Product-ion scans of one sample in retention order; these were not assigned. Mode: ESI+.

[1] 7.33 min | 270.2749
{[270.278]=100 | [211.211]=5 | [144.173]=4 | [88.073]=5}

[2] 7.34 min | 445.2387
{[443.322]=100 | [443.269]=25 | [429.313]=43 | [413.327]=21 | [397.345]=21 | [390.110]=24 | [367.312]=22 | [335.272]=25 | [316.088]=22 | [300.261]=22 | [296.216]=20 | [289.161]=19 | [287.265]=19 | [261.104]=22 | [255.214]=21 | [241.067]=30 | [219.202]=22 | [202.128]=22 | [201.100]=36 | [196.041]=22 | [177.029]=21 | [100.118]=22}

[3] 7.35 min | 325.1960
{[325.197]=100 | [323.240]=3 | [309.260]=4 | [307.290]=3 | [307.233]=3 | [289.282]=4 | [283.272]=3 | [273.126]=4 | [269.249]=4 | [269.128]=3 | [265.234]=3 | [249.263]=3 | [226.263]=2 | [209.202]=3 | [209.126]=4 | [201.072]=3 | [194.166]=4 | [179.092]=3 | [169.142]=3 | [163.130]=4 | [95.006]=4 | [93.070]=6}

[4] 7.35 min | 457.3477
{[457.347]=100 | [455.262]=7 | [443.456]=10 | [439.364]=9 | [439.321]=11 | [421.347]=10 | [315.197]=6 | [271.156]=8 | [261.092]=6 | [249.173]=8 | [247.161]=7 | [244.194]=9 | [243.166]=8 | [235.205]=7 | [235.105]=6 | [197.006]=7 | [190.121]=10 | [178.093]=9 | [149.143]=7 | [147.110]=7 | [123.118]=9 | [109.098]=8}

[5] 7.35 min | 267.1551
{[249.214]=42 | [248.275]=34 | [234.100]=63 | [143.083]=76 | [137.143]=100 | [136.844]=61 | [125.097]=79}

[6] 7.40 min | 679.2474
{[677.476]=6 | [677.234]=4 | [663.444]=4 | [580.214]=4 | [508.362]=6 | [367.137]=8 | [367.110]=3 | [366.148]=25 | [366.088]=5 | [365.132]=100 | [350.263]=3 | [338.091]=12 | [337.102]=57 | [337.029]=3 | [336.681]=3 | [265.128]=3 | [262.996]=3 | [245.116]=3 | [233.177]=3 | [222.156]=4 | [183.040]=3 | [140.068]=3}

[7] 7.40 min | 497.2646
{[495.282]=95 | [495.257]=100 | [479.383]=45 | [442.202]=61 | [339.135]=41 | [295.224]=82 | [293.222]=43 | [282.271]=47 | [279.231]=51 | [277.220]=51 | [261.098]=47 | [243.115]=52 | [228.014]=41 | [216.189]=45 | [212.118]=50 | [195.146]=48 | [183.172]=78 | [183.157]=62 | [177.095]=46 | [121.063]=44 | [115.098]=48 | [99.042]=48}

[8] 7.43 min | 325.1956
{[325.197]=100 | [323.168]=4 | [308.285]=6 | [307.252]=3 | [305.295]=7 | [305.211]=5 | [281.829]=2 | [279.243]=5 | [273.265]=7 | [265.243]=7 | [259.088]=4 | [248.229]=4 | [213.164]=7 | [211.200]=6 | [209.200]=7 | [167.137]=6 | [157.017]=2 | [97.102]=8}

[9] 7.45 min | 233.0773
{[174.059]=100}

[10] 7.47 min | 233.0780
{[233.208]=9 | [233.075]=100 | [233.034]=15 | [232.087]=9}

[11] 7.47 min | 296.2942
{[296.293]=100 | [278.220]=10 | [277.186]=10 | [277.162]=7 | [261.202]=5 | [260.205]=6 | [255.221]=5 | [240.247]=8 | [198.166]=7 | [183.129]=6 | [179.150]=6 | [173.130]=5 | [163.116]=6 | [157.093]=7 | [153.126]=8 | [135.118]=8 | [135.095]=6 | [125.088]=6 | [121.062]=8 | [100.072]=7 | [97.092]=6 | [96.046]=6}

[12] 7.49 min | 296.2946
{[296.295]=100 | [279.223]=8 | [278.220]=10 | [277.215]=32 | [277.176]=8 | [261.225]=6 | [251.231]=6 | [221.123]=6 | [193.134]=5 | [189.106]=5 | [183.132]=5 | [171.103]=9 | [169.118]=7 | [163.100]=9 | [157.079]=8 | [156.120]=10 | [114.092]=6 | [109.099]=5 | [107.079]=8 | [97.101]=13 | [96.078]=8 | [93.069]=14}

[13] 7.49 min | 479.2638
{[479.259]=100 | [477.403]=8 | [477.302]=12 | [460.286]=7 | [459.360]=8 | [441.338]=6 | [423.202]=25 | [421.349]=7 | [367.104]=6 | [301.184]=7 | [269.174]=11 | [268.224]=9 | [257.237]=8 | [251.192]=10 | [249.034]=6 | [243.183]=7 | [223.141]=8 | [193.087]=10 | [187.117]=7 | [133.085]=8 | [115.072]=8 | [97.091]=7}

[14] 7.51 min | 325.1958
{[325.197]=100 | [322.969]=2 | [305.359]=4 | [302.010]=5 | [291.276]=3 | [280.246]=5 | [269.139]=4 | [265.267]=4 | [263.268]=6 | [209.109]=5 | [191.107]=7 | [173.123]=4 | [168.059]=5 | [155.191]=6 | [139.110]=4 | [121.097]=7 | [107.085]=7}

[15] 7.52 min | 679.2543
{[677.416]=4 | [546.351]=2 | [493.321]=2 | [438.251]=3 | [367.187]=3 | [367.154]=4 | [366.143]=17 | [366.085]=4 | [365.135]=100 | [365.085]=11 | [338.105]=10 | [337.102]=30 | [337.057]=6 | [336.997]=3 | [309.192]=2 | [245.143]=3 | [243.088]=2 | [241.197]=3 | [228.152]=3 | [215.166]=3 | [159.091]=2 | [140.088]=2}

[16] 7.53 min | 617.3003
{[617.309]=100 | [615.434]=2 | [615.390]=4 | [562.252]=4 | [561.239]=6 | [544.263]=3 | [543.236]=3 | [515.253]=3 | [389.168]=8 | [337.094]=3 | [333.110]=5 | [331.101]=6 | [316.093]=3 | [315.097]=14 | [303.092]=2 | [275.027]=6 | [269.137]=7 | [269.102]=4 | [259.029]=10 | [179.066]=6 | [177.031]=3 | [89.064]=3}

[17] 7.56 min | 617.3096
{[617.306]=100 | [615.413]=3 | [614.402]=2 | [561.235]=4 | [544.224]=1 | [543.221]=2 | [515.246]=2 | [487.169]=2 | [389.167]=4 | [351.127]=1 | [337.101]=2 | [333.098]=2 | [331.086]=3 | [315.097]=10 | [315.049]=2 | [275.002]=3 | [271.142]=2 | [269.135]=11 | [269.107]=3 | [260.035]=2 | [259.035]=4 | [179.068]=2}

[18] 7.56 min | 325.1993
{[325.196]=100 | [323.319]=4 | [323.272]=3 | [323.167]=3 | [309.206]=4 | [308.275]=2 | [307.259]=4 | [289.272]=5 | [289.233]=3 | [285.265]=3 | [279.049]=5 | [270.135]=4 | [195.132]=6 | [169.098]=4 | [135.113]=5}

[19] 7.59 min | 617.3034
{[617.307]=100 | [615.421]=6 | [615.329]=8 | [561.264]=3 | [516.252]=3 | [487.176]=4 | [389.171]=8 | [338.130]=5 | [333.122]=4 | [321.051]=3 | [317.180]=4 | [315.088]=17 | [301.207]=3 | [279.224]=3 | [269.127]=11 | [259.030]=7 | [213.018]=4 | [197.081]=3 | [195.063]=3 | [179.068]=9 | [139.027]=3 | [109.105]=4}

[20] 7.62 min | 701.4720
{[701.482]=100 | [699.445]=2 | [698.446]=2 | [698.391]=2 | [495.296]=2 | [465.314]=1 | [446.207]=2 | [443.374]=1 | [443.333]=2 | [443.205]=2 | [441.336]=2 | [420.259]=2 | [419.216]=2 | [401.221]=2 | [367.132]=2 | [337.100]=2 | [310.197]=2 | [309.123]=1 | [243.022]=2 | [231.175]=1 | [229.043]=1 | [163.068]=2}

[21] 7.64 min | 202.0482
{[202.047]=100 | [182.046]=9 | [141.097]=17}

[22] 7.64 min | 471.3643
{[471.365]=100 | [469.364]=12 | [469.325]=10 | [453.345]=9 | [453.273]=5 | [451.391]=4 | [451.347]=4 | [451.256]=4 | [437.335]=6 | [338.107]=5 | [331.269]=4 | [321.232]=4 | [309.276]=4 | [265.200]=5 | [264.155]=5 | [247.161]=5 | [247.126]=4 | [244.075]=5 | [238.125]=6 | [191.097]=4 | [130.061]=4 | [124.123]=5}

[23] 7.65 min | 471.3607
{[471.366]=100 | [469.358]=6 | [469.333]=4 | [453.358]=6 | [451.399]=4 | [412.336]=4 | [411.308]=4 | [318.290]=4 | [310.183]=4 | [299.154]=4 | [261.187]=4 | [237.069]=5 | [225.170]=5 | [219.128]=4 | [218.200]=5 | [203.100]=6 | [201.146]=7 | [195.178]=5 | [141.155]=4 | [141.097]=4 | [125.135]=4 | [97.099]=4}

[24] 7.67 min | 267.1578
{[267.156]=100 | [265.243]=11 | [251.233]=9 | [248.261]=14 | [213.058]=13 | [209.103]=15 | [205.197]=7 | [157.121]=15 | [85.107]=15}

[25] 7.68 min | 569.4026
{[569.400]=100 | [567.390]=5 | [567.336]=5 | [567.292]=4 | [530.509]=3 | [297.228]=5 | [289.169]=4 | [287.145]=4 | [285.264]=4 | [284.276]=7 | [284.199]=4 | [283.257]=3 | [266.258]=10 | [265.245]=4 | [247.241]=3 | [228.134]=4 | [221.187]=3 | [211.129]=6 | [177.118]=4 | [163.103]=4 | [129.085]=3 | [94.074]=3}

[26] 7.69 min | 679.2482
{[677.458]=12 | [677.421]=12 | [676.610]=4 | [676.393]=6 | [662.498]=5 | [423.336]=5 | [399.289]=6 | [382.138]=5 | [367.154]=4 | [366.136]=25 | [366.087]=5 | [365.137]=100 | [338.104]=8 | [337.098]=31 | [333.210]=4 | [293.189]=6 | [293.127]=4 | [281.138]=4 | [213.047]=4 | [195.090]=4 | [137.133]=5 | [135.112]=4}

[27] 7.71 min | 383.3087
{[383.304]=100 | [381.359]=20 | [381.279]=11 | [381.206]=9 | [366.170]=8 | [365.286]=8 | [338.350]=14 | [338.308]=10 | [293.201]=10 | [277.245]=13 | [261.229]=11 | [261.090]=9 | [238.181]=10 | [237.148]=8 | [235.125]=8 | [213.100]=11 | [207.142]=9 | [190.993]=8 | [170.102]=9 | [143.164]=12 | [127.142]=10 | [127.076]=10}

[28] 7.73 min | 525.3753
{[523.357]=100 | [523.248]=15 | [522.343]=15 | [487.378]=7 | [351.096]=9 | [311.286]=7 | [310.292]=7 | [303.224]=7 | [283.156]=7 | [279.118]=7 | [267.267]=7 | [263.046]=7 | [257.177]=6 | [247.126]=8 | [235.028]=7 | [211.118]=7 | [211.100]=11 | [177.144]=7 | [161.091]=8 | [133.105]=7 | [130.065]=9 | [110.085]=7}

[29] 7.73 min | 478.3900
{[478.384]=100 | [476.355]=35 | [475.341]=17 | [475.222]=21 | [460.403]=21 | [459.370]=20 | [455.337]=16 | [405.207]=20 | [359.202]=19 | [310.295]=22 | [309.282]=21 | [309.239]=23 | [261.243]=17 | [259.170]=18 | [236.203]=20 | [218.950]=21 | [196.130]=39 | [182.068]=19 | [179.124]=17 | [161.124]=20 | [155.029]=23 | [96.046]=30}

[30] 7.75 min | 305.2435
{[305.241]=100 | [227.962]=5 | [201.144]=10 | [181.115]=5 | [163.151]=6}

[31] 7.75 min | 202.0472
{[202.050]=100 | [201.088]=16}

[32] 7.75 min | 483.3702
{[483.368]=100 | [481.350]=52 | [481.233]=4 | [481.123]=4 | [480.351]=5 | [463.360]=5 | [429.248]=4 | [419.320]=5 | [321.186]=5 | [311.211]=4 | [296.236]=4 | [295.236]=5 | [227.131]=6 | [189.107]=15 | [171.088]=7 | [143.110]=6 | [126.106]=4 | [126.084]=6 | [125.101]=19 | [109.100]=5 | [97.102]=9 | [95.084]=7}

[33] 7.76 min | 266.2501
{[266.253]=100 | [249.155]=14 | [248.253]=22 | [247.241]=84 | [231.123]=22 | [206.137]=15 | [177.167]=31 | [162.167]=41 | [123.116]=37 | [121.071]=33 | [112.124]=33 | [97.092]=26}

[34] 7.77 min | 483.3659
{[483.373]=100 | [481.349]=36 | [481.267]=4 | [467.367]=6 | [366.303]=4 | [354.094]=4 | [309.159]=6 | [288.096]=4 | [267.274]=5 | [219.203]=4 | [202.147]=4 | [190.092]=6 | [189.106]=23 | [165.143]=5 | [156.113]=4 | [155.094]=6 | [125.098]=4 | [125.083]=4 | [123.073]=6 | [109.105]=5 | [97.104]=17 | [95.088]=8}

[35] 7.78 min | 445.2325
{[445.230]=100 | [443.347]=36 | [427.356]=21 | [422.238]=12 | [409.332]=26 | [409.314]=26 | [343.171]=12 | [343.146]=12 | [333.108]=17 | [303.230]=43 | [301.254]=12 | [297.242]=16 | [287.202]=23 | [285.177]=12 | [233.059]=12 | [231.121]=19 | [217.130]=13 | [195.082]=12 | [187.138]=13 | [179.061]=14 | [163.071]=13 | [159.113]=12}

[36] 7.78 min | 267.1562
{[267.154]=100 | [265.250]=33 | [250.142]=13 | [249.150]=11 | [247.245]=7 | [247.209]=4 | [233.227]=13 | [178.164]=10 | [177.103]=13 | [155.063]=13 | [149.137]=8 | [108.091]=13}

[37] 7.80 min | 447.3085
{[445.360]=41 | [445.306]=12 | [445.231]=100 | [427.360]=10 | [409.350]=14 | [390.153]=9 | [389.153]=9 | [332.296]=20 | [304.236]=28 | [304.216]=17 | [303.229]=83 | [303.187]=21 | [301.294]=8 | [263.215]=9 | [259.036]=9 | [237.139]=15 | [218.077]=8 | [179.059]=12 | [175.112]=8 | [167.072]=13 | [138.130]=10 | [127.058]=12}

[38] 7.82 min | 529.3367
{[509.388]=21 | [485.354]=24 | [455.260]=32 | [382.198]=19 | [381.195]=63 | [343.138]=19 | [326.126]=33 | [325.127]=59 | [297.116]=17 | [283.152]=16 | [279.126]=22 | [269.061]=57 | [252.061]=29 | [251.052]=100 | [240.995]=17 | [215.106]=16 | [195.064]=35 | [193.059]=18 | [171.118]=16 | [151.077]=19 | [110.106]=18 | [109.105]=15}

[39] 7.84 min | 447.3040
{[445.354]=36 | [445.223]=100 | [432.324]=13 | [431.344]=19 | [427.358]=14 | [413.348]=12 | [344.176]=18 | [341.266]=13 | [337.275]=13 | [335.093]=13 | [333.870]=15 | [315.099]=29 | [304.243]=25 | [304.213]=14 | [303.232]=89 | [303.184]=32 | [303.147]=14 | [207.204]=13 | [167.052]=16 | [165.076]=14 | [149.133]=13 | [95.092]=18}

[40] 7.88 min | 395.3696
{[376.300]=36 | [375.327]=94 | [281.184]=41 | [255.234]=52 | [255.210]=46 | [245.135]=53 | [243.216]=35 | [241.189]=35 | [237.072]=52 | [233.235]=42 | [205.205]=51 | [201.172]=90 | [199.166]=34 | [179.161]=35 | [173.107]=49 | [160.113]=83 | [159.117]=100 | [147.115]=35 | [133.094]=98 | [121.103]=74 | [119.090]=38 | [111.046]=65}

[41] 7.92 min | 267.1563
{[191.099]=100 | [147.161]=39}

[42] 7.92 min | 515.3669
{[513.440]=61 | [513.393]=39 | [513.315]=59 | [512.433]=90 | [512.291]=30 | [481.372]=34 | [395.325]=100 | [323.258]=56 | [245.143]=45 | [243.186]=40 | [233.158]=30 | [233.055]=30 | [227.109]=40 | [225.080]=28 | [203.135]=31 | [189.160]=28 | [187.142]=79 | [179.146]=48 | [176.086]=28 | [173.078]=28 | [119.084]=48 | [111.101]=35}

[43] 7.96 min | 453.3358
{[453.333]=100 | [451.333]=33 | [451.260]=11 | [451.008]=15 | [438.365]=17 | [435.320]=15 | [427.340]=14 | [390.187]=12 | [367.255]=12 | [300.276]=11 | [280.233]=17 | [276.273]=19 | [269.026]=12 | [248.116]=19 | [223.033]=13 | [187.147]=22 | [183.100]=13 | [151.109]=15 | [139.122]=13 | [139.102]=17 | [111.078]=18 | [93.070]=20}

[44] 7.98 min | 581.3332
{[581.331]=100 | [579.403]=16 | [564.319]=12 | [548.424]=11 | [525.272]=10 | [481.259]=11 | [407.347]=11 | [333.136]=11 | [317.216]=11 | [306.139]=11 | [305.138]=13 | [303.089]=10 | [298.281]=10 | [295.078]=9 | [282.194]=12 | [278.178]=11 | [266.206]=14 | [262.986]=11 | [253.146]=11 | [249.087]=12 | [243.073]=12 | [123.116]=10}

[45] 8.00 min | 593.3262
{[593.324]=100 | [591.466]=4 | [590.416]=9 | [537.254]=8 | [519.254]=4 | [482.224]=5 | [481.203]=4 | [463.182]=5 | [424.343]=4 | [407.309]=4 | [309.288]=4 | [293.210]=6 | [283.965]=4 | [252.252]=4 | [247.212]=5 | [245.186]=8 | [206.169]=4 | [193.119]=8 | [181.122]=4 | [167.099]=5 | [163.111]=4 | [149.064]=4}

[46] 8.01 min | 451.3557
{[451.349]=100 | [440.319]=14 | [409.305]=14 | [391.325]=34 | [279.211]=12 | [263.200]=16 | [241.202]=18 | [215.186]=27 | [202.173]=20 | [201.162]=35 | [189.165]=31 | [187.150]=37 | [185.126]=15 | [177.175]=19 | [175.148]=13 | [173.132]=22 | [171.116]=19 | [158.067]=13 | [155.094]=14 | [137.121]=13 | [121.086]=12 | [95.088]=15}

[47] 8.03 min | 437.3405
{[437.343]=100 | [419.375]=5 | [419.335]=2 | [418.356]=13 | [418.308]=4 | [367.254]=3 | [331.231]=2 | [280.233]=2 | [269.208]=2 | [269.137]=2 | [263.171]=4 | [219.143]=2 | [201.161]=2 | [195.049]=2 | [173.141]=3 | [170.098]=2 | [161.127]=3 | [155.133]=2 | [155.090]=2 | [154.128]=4 | [121.091]=3 | [97.099]=3}

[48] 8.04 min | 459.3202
{[459.323]=100 | [457.381]=2 | [457.307]=2 | [442.288]=3 | [441.260]=3 | [395.267]=2 | [394.380]=3 | [386.323]=3 | [329.083]=3 | [327.299]=3 | [304.241]=3 | [304.199]=3 | [303.242]=3 | [281.262]=2 | [272.226]=2 | [249.217]=3 | [231.215]=3 | [189.088]=3 | [178.122]=2 | [177.157]=3 | [129.092]=4 | [91.051]=4}

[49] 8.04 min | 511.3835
{[511.382]=36 | [509.448]=35 | [508.381]=32 | [453.362]=26 | [451.365]=80 | [451.324]=34 | [353.287]=27 | [325.082]=23 | [264.208]=29 | [263.190]=38 | [261.158]=35 | [257.201]=28 | [249.183]=29 | [244.206]=23 | [226.128]=32 | [212.080]=23 | [203.188]=50 | [191.174]=47 | [189.158]=58 | [179.172]=33 | [175.142]=100 | [114.046]=28}

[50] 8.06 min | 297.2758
{[280.278]=61 | [279.274]=42 | [279.229]=65 | [279.202]=52 | [261.262]=64 | [261.134]=28 | [256.259]=35 | [227.185]=61 | [209.165]=27 | [195.184]=46 | [193.141]=16 | [192.123]=52 | [191.178]=52 | [157.154]=66 | [149.102]=53 | [143.104]=76 | [137.131]=100 | [124.117]=16 | [97.098]=44 | [95.080]=31}

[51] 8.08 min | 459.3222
{[459.319]=100 | [457.344]=28 | [457.202]=8 | [441.351]=11 | [440.352]=9 | [439.367]=8 | [439.333]=14 | [411.369]=8 | [357.301]=8 | [350.960]=7 | [281.127]=7 | [272.152]=7 | [250.231]=7 | [243.180]=10 | [231.197]=7 | [213.121]=8 | [179.092]=9 | [176.113]=8 | [167.150]=9 | [159.071]=8 | [151.125]=11 | [125.097]=7}

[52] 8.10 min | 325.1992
{[325.199]=100 | [269.098]=9 | [265.252]=9 | [247.244]=9 | [174.969]=9 | [149.126]=6 | [95.090]=9}

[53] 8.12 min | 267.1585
{[267.155]=100 | [210.090]=4 | [171.062]=18 | [166.138]=19}

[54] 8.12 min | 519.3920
{[517.435]=65 | [517.405]=37 | [517.364]=100 | [516.260]=35 | [503.434]=49 | [503.377]=35 | [501.360]=72 | [475.216]=58 | [458.255]=51 | [438.411]=42 | [367.264]=51 | [345.334]=35 | [337.271]=60 | [311.858]=37 | [293.213]=49 | [280.231]=40 | [265.187]=35 | [245.110]=40 | [236.087]=46 | [227.127]=58 | [190.097]=36 | [99.052]=68}

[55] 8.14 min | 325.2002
{[323.278]=11 | [303.342]=5 | [303.312]=8 | [303.280]=6 | [303.198]=4 | [296.268]=4 | [286.277]=10 | [285.279]=100 | [268.273]=20 | [267.275]=53 | [266.045]=3 | [265.254]=11 | [249.249]=16 | [237.213]=13 | [213.141]=14 | [123.116]=17 | [119.077]=17 | [109.098]=22}

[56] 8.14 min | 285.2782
{[265.253]=25 | [247.240]=32 | [201.182]=100 | [191.181]=36 | [179.167]=31 | [177.139]=41 | [173.150]=35 | [163.137]=36 | [159.143]=64 | [157.107]=39 | [125.101]=49 | [124.124]=34 | [108.088]=56 | [103.078]=40 | [101.063]=47}

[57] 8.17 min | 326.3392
{[326.341]=100 | [303.271]=2 | [286.267]=2 | [286.074]=2 | [285.282]=10 | [285.253]=3 | [285.208]=2 | [279.736]=1 | [267.269]=4 | [267.192]=3 | [257.263]=3 | [256.266]=6 | [256.246]=6 | [256.199]=1 | [250.206]=1 | [172.172]=2 | [151.145]=3 | [137.135]=2 | [125.136]=2 | [111.120]=1 | [95.085]=2 | [94.866]=2}

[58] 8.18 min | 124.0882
{[124.087]=100 | [84.050]=12}

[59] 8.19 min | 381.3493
{[381.346]=100 | [316.312]=4 | [285.247]=5 | [261.254]=4 | [256.208]=6 | [255.197]=7 | [254.201]=5 | [227.177]=6 | [205.161]=6 | [199.144]=4 | [195.200]=6 | [185.135]=5 | [173.123]=9 | [160.125]=5 | [159.120]=8 | [159.098]=5 | [147.115]=5 | [145.099]=19 | [133.106]=16 | [131.085]=4 | [119.067]=4 | [109.099]=8}

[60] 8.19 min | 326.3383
{[326.342]=100 | [324.253]=1 | [293.282]=2 | [286.288]=3 | [285.808]=1 | [285.275]=6 | [285.217]=3 | [268.285]=1 | [267.275]=2 | [257.255]=2 | [256.257]=9 | [215.199]=2 | [181.152]=3 | [165.172]=3 | [145.126]=3 | [145.088]=2 | [135.109]=5 | [132.117]=2 | [121.103]=2 | [93.073]=3}

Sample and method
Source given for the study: environmental samples
Acquired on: maXis
Study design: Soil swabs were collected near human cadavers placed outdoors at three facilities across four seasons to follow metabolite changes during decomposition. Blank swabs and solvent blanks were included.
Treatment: cadaver decomposition
Material: soil swab near human cadaver
Method: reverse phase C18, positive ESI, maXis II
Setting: temperate forest facility
Study: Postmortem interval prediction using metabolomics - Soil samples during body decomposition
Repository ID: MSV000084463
